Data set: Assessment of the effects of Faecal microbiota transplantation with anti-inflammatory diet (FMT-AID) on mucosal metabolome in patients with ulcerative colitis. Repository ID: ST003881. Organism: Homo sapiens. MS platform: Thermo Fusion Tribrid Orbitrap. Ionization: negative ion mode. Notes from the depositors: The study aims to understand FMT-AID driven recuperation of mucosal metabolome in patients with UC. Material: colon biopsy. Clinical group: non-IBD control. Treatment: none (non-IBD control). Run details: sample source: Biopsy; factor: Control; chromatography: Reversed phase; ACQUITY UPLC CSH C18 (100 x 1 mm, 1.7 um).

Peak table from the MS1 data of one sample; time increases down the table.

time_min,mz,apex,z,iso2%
4.45,286.1668,5.5e4,-,-
4.45,377.9908,4.7e4,-,-
4.45,404.9835,3.0e4,-,-
4.45,316.1523,2.9e4,-,-
4.45,306.0589,2.6e4,-,-
4.45,151.0263,2.4e4,-,-
4.45,358.9776,2.3e4,-,-
4.45,298.9662,2.0e4,-,-
4.45,145.0620,1.9e4,-,-
4.45,301.9707,1.8e4,-,-
4.45,213.1249,1.8e4,-,-
4.45,270.1467,1.8e4,-,-
4.45,536.2132,1.6e4,-,-
4.45,319.0163,1.6e4,-,-
4.45,291.9421,1.5e4,-,-
4.45,353.0214,1.5e4,-,-
4.48,129.0195,1.2e5,-,-
4.48,351.0569,6.0e4,-,-
4.48,165.0419,5.7e4,-,-
4.48,422.9884,3.2e4,-,-
4.48,226.9969,2.6e4,-,-
4.48,376.9827,2.5e4,-,-
4.48,85.0295,2.3e4,-,-
4.48,244.1309,1.6e4,-,-
4.48,379.9907,1.6e4,-,-
4.51,300.1824,8.5e4,-,-
4.51,219.0879,6.0e4,-,-
4.51,418.1957,2.5e4,-,-
4.51,446.1431,1.9e4,-,-
4.51,346.1882,1.9e4,-,-
4.54,274.0940,1.7e5,-,-
4.54,235.0729,7.7e4,-,-
4.54,376.1197,2.3e4,-,-
4.54,643.1193,2.2e4,-,-
4.57,296.1006,2.8e4,-,-
4.60,587.1277,2.9e5,1,-
4.60,426.0699,2.9e4,-,-
4.60,230.0310,1.5e4,-,-
4.60,247.1127,1.4e4,-,-
4.63,316.1773,1.3e5,1,-
